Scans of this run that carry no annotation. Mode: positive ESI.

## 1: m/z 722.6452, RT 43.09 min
74.0600 100
181.5797 27
74.0964 11
82.5377 6
334.2541 5

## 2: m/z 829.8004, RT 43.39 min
570.5487 100
184.0734 41
523.4735 40
272.2977 10
95.0857 8
558.1309 7
551.4940 6
784.5038 6
376.7995 6

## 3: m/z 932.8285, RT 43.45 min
102.1277 100
85.1012 12
100.1124 4
314.3486 3

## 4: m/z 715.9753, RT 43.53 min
384.7745 100
510.9153 54
426.8219 52
356.7794 43
468.8677 43
514.8380 27
399.7615 26
578.9293 23
483.8550 20
605.9888 18

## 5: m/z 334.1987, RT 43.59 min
334.1991 100
181.5811 44
181.5621 14
54.2290 8
136.1092 5
75.8654 5
54.2264 4
170.3827 4
53.4265 4
83.5994 4

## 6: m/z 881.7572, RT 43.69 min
881.7556 100
577.5184 12
625.5211 11
599.4990 11
603.5322 11
597.4805 8
184.0724 7
579.5358 5
575.5054 5
394.1044 5

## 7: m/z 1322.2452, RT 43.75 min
181.5768 100
489.6284 14
286.5511 13
1287.0240 12
182.0349 10
281.6352 10
115.9899 7
93.4874 6
91.7170 5
91.1877 5

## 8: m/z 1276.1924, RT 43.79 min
1121.9900 100
869.4454 97
616.3771 86
209.7561 81
243.0587 75

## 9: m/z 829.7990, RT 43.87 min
570.5469 100
184.0727 41
523.4712 32
272.2960 6
225.2212 6
95.0853 6
299.2601 5
589.7340 4
81.0697 4
110.0272 4

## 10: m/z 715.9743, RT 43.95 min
384.7754 100
468.8698 60
426.8222 59
510.9163 56
356.7808 49
399.7634 32
483.8549 32
441.8087 28
400.7691 28
578.9301 26

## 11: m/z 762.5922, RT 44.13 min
184.0732 100
185.0765 21
186.0777 13
86.0964 4
543.7845 3
630.3766 3
226.8092 3

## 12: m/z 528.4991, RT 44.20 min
102.1275 100
181.5693 32
181.5895 12
85.1013 6
526.6928 3
113.5000 3
78.6765 3
125.3531 3
110.6155 3

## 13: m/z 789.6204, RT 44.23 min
184.0732 100
185.0765 18
186.0775 7
86.0963 6
124.9998 3
450.9845 2
625.1296 2
191.1727 2

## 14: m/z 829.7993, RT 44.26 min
570.5479 100
299.1282 40
523.4736 37
184.0730 23
565.8093 7
97.1005 6
327.0545 6
225.2218 5
98.8996 4

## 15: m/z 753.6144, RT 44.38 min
184.0731 100
185.0765 23
186.0777 10
86.0961 5
540.5955 3
664.8593 3
187.0327 3
396.1484 3

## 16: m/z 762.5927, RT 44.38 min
184.0731 100
185.0764 23
186.0774 12
86.0964 4
209.1532 2
762.5835 2
664.0228 2
466.7441 2
115.9097 2

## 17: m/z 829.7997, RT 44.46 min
570.5475 100
523.4720 37
184.0727 19
95.0849 7
272.2966 7
584.7968 7
82.0693 6
644.0623 6
395.1760 5

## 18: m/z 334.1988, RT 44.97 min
334.1984 100
181.5675 29
181.5879 18
54.2275 10
142.2731 5
75.3704 5
110.6287 5
52.3209 4
264.1358 4
105.2267 4

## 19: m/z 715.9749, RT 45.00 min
384.7748 100
426.8213 73
510.9163 67
356.7800 58
468.8683 54
514.8391 35
441.8082 31
400.7700 30
483.8557 30
578.9252 28

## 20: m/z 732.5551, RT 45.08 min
184.0728 100
150.2610 13
181.5823 11
150.2405 7
150.2715 5
221.6127 4
185.0764 3
82.2446 3
230.4279 3
133.6894 3

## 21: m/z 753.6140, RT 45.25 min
184.0732 100
185.0763 25
186.0779 13
570.5488 4
86.0965 4
714.1821 3
613.5657 3
189.1959 3
521.9766 3
398.7785 3

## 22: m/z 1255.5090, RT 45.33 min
620.9045 100
412.7709 26
496.8655 22
538.9079 19
619.9038 18
606.4700 17
305.7556 15
137.9295 13
128.1692 10
96.8966 7

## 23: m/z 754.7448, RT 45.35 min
184.0732 100
185.0765 14
102.1275 5
86.0962 4

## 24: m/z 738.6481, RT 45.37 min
184.0728 100
266.7461 5
208.0332 4
367.0144 4
550.8422 4
141.0466 4
471.8073 4

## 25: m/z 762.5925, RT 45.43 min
184.0732 100
185.0766 22
181.5712 22
186.0775 9
181.5904 3
103.3299 2

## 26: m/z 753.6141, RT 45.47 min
184.0730 100
185.0765 28
186.0777 12
359.9521 5
382.7826 5
273.7657 4
452.0217 4

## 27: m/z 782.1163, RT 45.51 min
184.0730 100
88.1118 11
552.9639 8
608.5060 4
644.4575 4
477.3299 4
624.2730 4
211.2442 3

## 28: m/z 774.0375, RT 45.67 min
314.3048 100
382.7790 24
508.9208 21
424.8264 19
466.8729 19
540.9124 17
512.8422 15
604.0007 9
576.9376 9
481.8620 9

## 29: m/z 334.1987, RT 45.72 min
334.1987 100
181.5815 30
181.5614 10
54.2291 6
283.5570 6
225.6679 5
92.6533 5
146.0352 4
63.7050 4

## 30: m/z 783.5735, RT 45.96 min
184.0733 100
185.0767 13
86.0961 6
146.9817 3
124.9994 2

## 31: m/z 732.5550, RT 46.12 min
184.0731 100
181.5779 16
150.2554 13
150.2671 8
150.2770 5
150.2455 5
307.3461 4
237.6789 4
93.6631 4
192.7142 4

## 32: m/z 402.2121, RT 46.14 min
225.0426 100
99.0438 78
221.0842 65
239.0949 58
295.1031 41
149.0445 33
167.0552 22
73.0467 19
299.0620 16
227.0221 16

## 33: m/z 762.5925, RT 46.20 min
184.0730 100
185.0766 22
186.0773 10
86.0963 5
219.0667 3
708.1603 3
366.4378 3
391.2359 3
124.9989 3
373.2679 3

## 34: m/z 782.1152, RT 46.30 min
184.0730 100
88.1117 13
552.9657 4
86.0961 3
80.8849 2
729.0880 2
124.9991 2
406.0677 2

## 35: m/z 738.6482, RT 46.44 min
184.0730 100
102.1272 5
409.8519 5
296.3683 4
386.1465 4
86.0963 4
83.8872 3

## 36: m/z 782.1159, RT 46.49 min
184.0730 100
88.1117 15
552.9647 8
86.0963 4
510.9151 4
468.8688 3
486.2932 2
270.8829 2
680.6507 2

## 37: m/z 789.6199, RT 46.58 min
184.0730 100
185.0766 15
86.0964 5
186.0774 3
438.1094 3
377.7728 2
736.7169 2
440.4051 2

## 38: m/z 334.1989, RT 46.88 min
334.1984 100
149.1328 6
140.0384 5
118.1548 4

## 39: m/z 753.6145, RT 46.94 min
184.0727 100
185.0759 28
186.0774 9
496.2598 4
96.0323 4
86.0959 4
117.8426 4

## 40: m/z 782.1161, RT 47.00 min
184.0733 100
88.1120 28
185.0770 12
553.9662 11
390.9358 6
146.9813 5

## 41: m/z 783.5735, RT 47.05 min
184.0731 100
185.0765 14
86.0963 4
783.5757 3
124.9996 2

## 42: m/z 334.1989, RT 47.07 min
334.1982 100
141.1740 6
296.8271 5
65.0708 5

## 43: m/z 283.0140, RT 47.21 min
142.0858 100
88.0754 49
55.0177 12

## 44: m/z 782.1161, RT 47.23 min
184.0728 100
88.1119 21
185.0764 16
585.9603 7
337.3174 6
410.4780 6
424.1205 5
625.0468 5
314.9998 5
247.7678 5

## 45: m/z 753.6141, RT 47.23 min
184.0726 100
185.0759 24
186.0776 11
549.7183 5
80.9630 4

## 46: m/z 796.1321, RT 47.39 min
102.1274 100
184.0728 15
584.9520 10
552.9655 10
447.1831 6
388.2824 6
161.1735 6
97.0816 6
105.1449 5
206.8018 5

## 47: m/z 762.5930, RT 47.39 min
184.0731 100
185.0766 26
186.0766 8
86.0965 5
383.0078 4
332.0293 4
302.0460 3
95.9610 3
536.9228 3
74.0255 3

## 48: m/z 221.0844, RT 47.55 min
149.0227 100
73.0465 52
91.0569 29
75.0433 20
93.0537 13
209.0116 6
75.0477 5
163.9206 5
45.0335 5
80.9213 4

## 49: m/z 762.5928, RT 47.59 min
184.0731 100
185.0764 25
186.0778 10
634.9344 4
114.9419 4
391.2351 4
416.1685 4
697.6380 4
246.9540 3

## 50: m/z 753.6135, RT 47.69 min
184.0732 100
185.0766 25
186.0771 11
570.5424 8
654.7205 5
231.8732 5
499.3570 5
410.8151 4
76.9498 4

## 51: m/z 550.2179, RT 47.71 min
384.7744 100
356.7794 47
426.8217 43
468.8672 16
222.0842 10
383.7766 10
221.0833 9
241.0932 7
240.0962 7
223.0808 6

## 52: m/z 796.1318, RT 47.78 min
102.1274 100
552.9638 12
184.0731 9
594.3262 5
192.9426 4
158.9206 4

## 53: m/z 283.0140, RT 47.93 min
142.0856 100
88.0753 50
55.0176 12

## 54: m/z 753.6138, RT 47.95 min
184.0729 100
185.0762 26
186.0755 11
431.8889 5
245.1187 5
204.0896 5
85.9914 4

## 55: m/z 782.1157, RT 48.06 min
184.0732 100
88.1119 22
552.9671 9
510.9193 6
584.9559 5
525.9040 3
86.0963 3
468.8752 3
462.9830 3
470.3372 3

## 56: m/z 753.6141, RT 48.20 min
184.0727 100
185.0759 32
186.0761 8
235.8600 6
504.8388 5

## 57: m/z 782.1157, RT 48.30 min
184.0730 100
88.1118 23
552.9636 11
86.0965 4
588.3354 4
525.9041 3
505.8908 3
146.0843 3
102.1278 3

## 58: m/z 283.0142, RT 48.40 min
142.0859 100
88.0755 53
55.0178 14

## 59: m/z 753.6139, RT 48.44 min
184.0733 100
185.0762 30
186.0782 9
447.1922 6

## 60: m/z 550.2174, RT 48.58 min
384.7759 100
426.8235 36
356.7804 36
468.8703 18
221.0848 7
383.7783 7
223.0824 6
239.0943 5
240.0965 5
227.0415 4

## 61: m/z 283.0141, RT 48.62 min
142.0857 100
88.0753 51
55.0177 13

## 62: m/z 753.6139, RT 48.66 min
184.0730 100
185.0769 20
186.0778 13
381.3531 6
349.7189 5

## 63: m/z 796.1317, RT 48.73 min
102.1273 100
184.0732 11
552.9638 10
584.9575 5
510.9086 5
237.0818 5
299.0373 5
135.9330 4
157.0248 4
170.2134 4

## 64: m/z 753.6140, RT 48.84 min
184.0731 100
185.0762 16
86.0962 3
124.9999 3

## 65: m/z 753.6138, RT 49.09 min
184.0730 100
185.0763 21
186.0770 13
566.4677 7
633.4145 6
640.8779 6
263.7209 5

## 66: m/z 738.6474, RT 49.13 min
184.0730 100
102.1277 8
86.0963 4
92.0021 4
151.0347 3

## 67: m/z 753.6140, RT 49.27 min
184.0733 100
185.0764 15
86.0964 3

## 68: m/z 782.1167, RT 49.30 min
184.0733 100
88.1119 31
552.9645 11
584.9530 6
468.8700 5
510.9177 5
86.0964 4
146.9820 4
611.2538 3
251.8978 3

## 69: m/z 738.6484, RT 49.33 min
184.0730 100
102.1273 6
295.3174 6
634.0334 6
333.9014 5
490.6547 5
448.2579 5

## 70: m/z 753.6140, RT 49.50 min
184.0732 100
185.0766 13
124.9991 2
86.0966 2

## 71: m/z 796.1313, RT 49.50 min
102.1274 100
552.9658 11
184.0734 10
584.9620 6
304.3137 5
241.0784 5
249.7557 5
642.6927 5
198.9905 4
449.0354 4

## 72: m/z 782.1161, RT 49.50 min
184.0734 100
88.1119 26
552.9642 10
525.9067 5
86.0966 4
343.9067 4
353.1870 3

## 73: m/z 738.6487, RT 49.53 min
184.0727 100
102.1273 7
386.8223 4
76.9426 3

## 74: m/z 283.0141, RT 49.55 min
142.0857 100
88.0753 50
55.0177 12

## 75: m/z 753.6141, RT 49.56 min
184.0731 100
185.0761 28
186.0783 10
174.0101 6

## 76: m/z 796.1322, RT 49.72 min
102.1275 100
184.0732 11
552.9633 9
525.9063 9
665.0677 6
584.9531 5

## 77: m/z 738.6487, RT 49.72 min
184.0726 100
102.1271 12
240.7417 5
240.9053 4
297.0809 4

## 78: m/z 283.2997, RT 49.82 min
142.0862 100
88.0756 56
55.0179 13

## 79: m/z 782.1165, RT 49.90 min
184.0732 100
88.1119 25
552.9657 8
525.9100 5
557.8890 4
562.3499 4
86.0965 4
468.8702 3
209.8336 3
90.0263 3

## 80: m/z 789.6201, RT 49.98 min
184.0733 100
185.0769 18
222.8834 4
677.3039 4
634.8877 4
311.1100 4
125.0003 4
87.0992 4
87.1173 3

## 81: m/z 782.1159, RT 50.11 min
184.0732 100
88.1118 24
552.9651 10
584.9589 5
86.0965 4
525.9068 4
414.4899 3
237.2950 3
438.7632 3
149.0074 3

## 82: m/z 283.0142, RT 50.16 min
142.0856 100
88.0753 45
55.0177 12

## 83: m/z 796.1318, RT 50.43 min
102.1274 100
552.9598 11
184.0724 7
525.9020 6
143.1295 5
83.0374 4

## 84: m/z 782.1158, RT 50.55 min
184.0727 100
88.1118 25
552.9647 12
525.9000 5
510.9139 4
518.3368 4
86.0962 4
345.2773 4
124.9998 3

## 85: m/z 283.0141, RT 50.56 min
142.0862 100
88.0756 52
55.0179 13

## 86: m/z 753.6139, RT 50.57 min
184.0732 100
185.0766 11
86.0964 3

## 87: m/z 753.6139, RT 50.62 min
184.0728 100
185.0758 24
186.0779 10
153.8569 6
271.2977 6
70.9805 5

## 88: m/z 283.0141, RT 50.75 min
142.0856 100
88.0753 48
55.0177 12

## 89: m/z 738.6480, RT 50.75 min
184.0731 100
102.1275 14
87.0878 5
98.9312 4

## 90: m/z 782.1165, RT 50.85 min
184.0727 100
88.1117 13
270.1205 5
240.0440 5
160.0814 5

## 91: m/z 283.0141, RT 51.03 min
142.0857 100
88.0754 53
55.0177 12
57.0698 2

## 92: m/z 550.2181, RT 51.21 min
384.7751 100
426.8227 41
356.7809 38
468.8697 20
222.0851 9
149.0445 8
510.9168 7
221.0842 7
240.0957 7
223.0827 6

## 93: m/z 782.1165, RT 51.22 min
184.0731 100
88.1119 25
552.9649 13
584.9503 7
325.3850 5
525.9001 4
400.7711 4
426.8260 4
189.1495 4
194.1097 3

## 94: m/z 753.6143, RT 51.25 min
184.0732 100
185.0764 15
86.0961 4

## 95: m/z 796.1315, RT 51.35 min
102.1275 100
552.9656 14
184.0730 10
525.8998 6
584.9519 5
134.0218 5
124.1467 5

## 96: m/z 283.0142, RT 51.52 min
142.0856 100
88.0753 51
55.0177 12

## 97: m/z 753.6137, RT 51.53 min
184.0731 100
185.0762 15
86.0964 3

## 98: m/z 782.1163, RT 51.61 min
184.0729 100
88.1117 28
552.9664 13
525.9009 7
584.9543 6
418.3794 5
510.9230 5
468.8656 5
276.8657 4
352.8220 4

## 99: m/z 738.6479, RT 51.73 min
184.0726 100
102.1271 10
401.3997 4
659.5853 4
259.9729 4
390.1133 4

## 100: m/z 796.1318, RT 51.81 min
102.1274 100
552.9645 16
184.0733 8
468.8664 8
510.9112 5
132.8456 4

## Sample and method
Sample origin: Homo sapiens
Acquired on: Orbitrap Eclipse
Material: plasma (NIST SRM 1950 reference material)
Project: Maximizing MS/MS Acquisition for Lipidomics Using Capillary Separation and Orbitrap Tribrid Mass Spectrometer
